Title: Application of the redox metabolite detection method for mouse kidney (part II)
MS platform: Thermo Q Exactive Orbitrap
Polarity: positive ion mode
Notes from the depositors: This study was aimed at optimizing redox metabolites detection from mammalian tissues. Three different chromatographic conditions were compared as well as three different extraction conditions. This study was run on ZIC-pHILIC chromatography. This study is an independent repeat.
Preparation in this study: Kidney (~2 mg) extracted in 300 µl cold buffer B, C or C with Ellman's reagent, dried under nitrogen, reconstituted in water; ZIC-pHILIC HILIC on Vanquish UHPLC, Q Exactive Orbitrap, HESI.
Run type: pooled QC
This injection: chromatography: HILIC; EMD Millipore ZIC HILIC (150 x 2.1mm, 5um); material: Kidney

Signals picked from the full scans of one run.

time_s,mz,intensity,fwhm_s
517,148.060,1.0e5,25
517,320.170,6.2e4,13
517,244.079,6.2e4,13
517,145.986,5.0e4,36
517,128.071,4.8e4,77
517,141.139,4.8e4,27
517,230.990,4.7e4,19
517,226.128,4.4e4,9
517,178.071,3.6e4,18
517,259.010,3.2e4,13
518,219.097,1.9e5,19
518,213.085,1.5e5,12
518,202.069,1.3e5,24
518,247.140,1.3e5,18
518,164.029,1.2e5,16
518,227.100,1.2e5,15
518,187.108,1.1e5,19
518,731.388,8.8e4,13
518,165.001,7.6e4,16
518,521.382,7.6e4,27
518,493.350,7.1e4,24
518,339.131,5.1e4,15
518,272.124,4.8e4,13
518,177.069,4.8e4,12
518,358.980,3.9e4,25
518,330.337,3.3e4,18
518,432.238,3.1e4,12
520,180.978,1.5e5,19
520,463.147,1.1e5,39
520,731.500,1.0e5,12
520,241.029,7.8e4,15
520,193.095,7.4e4,21
520,236.073,5.6e4,18
520,939.780,5.3e4,9
520,414.140,4.4e4,7
520,148.025,3.9e4,9
520,338.342,3.6e4,7
521,397.132,1.3e5,13
521,143.019,1.1e5,19
521,147.081,4.6e4,39
521,145.050,4.3e4,15
521,163.112,4.1e4,24
523,125.076,1.6e5,18
523,209.077,9.3e4,62
523,82.014,8.3e4,116
523,213.048,6.1e4,18
523,211.019,5.8e4,15
523,126.066,5.5e4,28
523,294.109,5.3e4,13
524,377.050,2.9e5,16
524,250.051,2.4e5,22
524,302.071,2.4e5,19
524,102.055,2.1e5,16
524,74.060,1.7e5,16
524,306.030,1.5e5,13
524,388.173,1.5e5,10
524,156.070,1.4e5,6
524,822.434,1.4e5,10
524,320.145,1.3e5,15
524,121.069,1.3e5,15
524,187.069,1.3e5,16
524,399.032,1.2e5,15
524,158.996,1.1e5,13
524,467.042,7.2e4,12
524,154.134,5.6e4,48
524,399.081,5.2e4,7
524,301.075,5.1e4,12
524,281.030,4.9e4,12
524,403.014,4.8e4,13
524,101.107,4.4e4,15
526,688.115,2.4e5,16
526,338.182,1.3e5,15
526,391.102,1.1e5,10
526,210.196,1.1e5,30
526,252.144,1.1e5,16
526,194.033,9.7e4,10
526,236.998,9.4e4,21
526,332.164,8.7e4,9
526,290.135,8.2e4,10
526,323.000,6.3e4,13
526,131.118,5.5e4,48
527,157.074,2.4e5,12
527,822.686,1.7e5,24
527,118.079,1.4e5,10
527,154.059,1.0e5,6
527,354.202,9.9e4,9
527,939.924,9.9e4,7
527,164.085,9.0e4,6
527,385.004,7.5e4,15
527,125.096,7.2e4,154
529,268.051,2.6e5,9
529,253.023,1.7e5,12
529,318.025,1.4e5,7
530,333.570,1.6e5,12
530,219.995,1.4e5,7
532,477.098,2.4e5,7
532,86.060,2.4e5,12
532,132.059,2.0e5,10
532,251.000,1.3e5,391
533,97.991,3.3e5,89
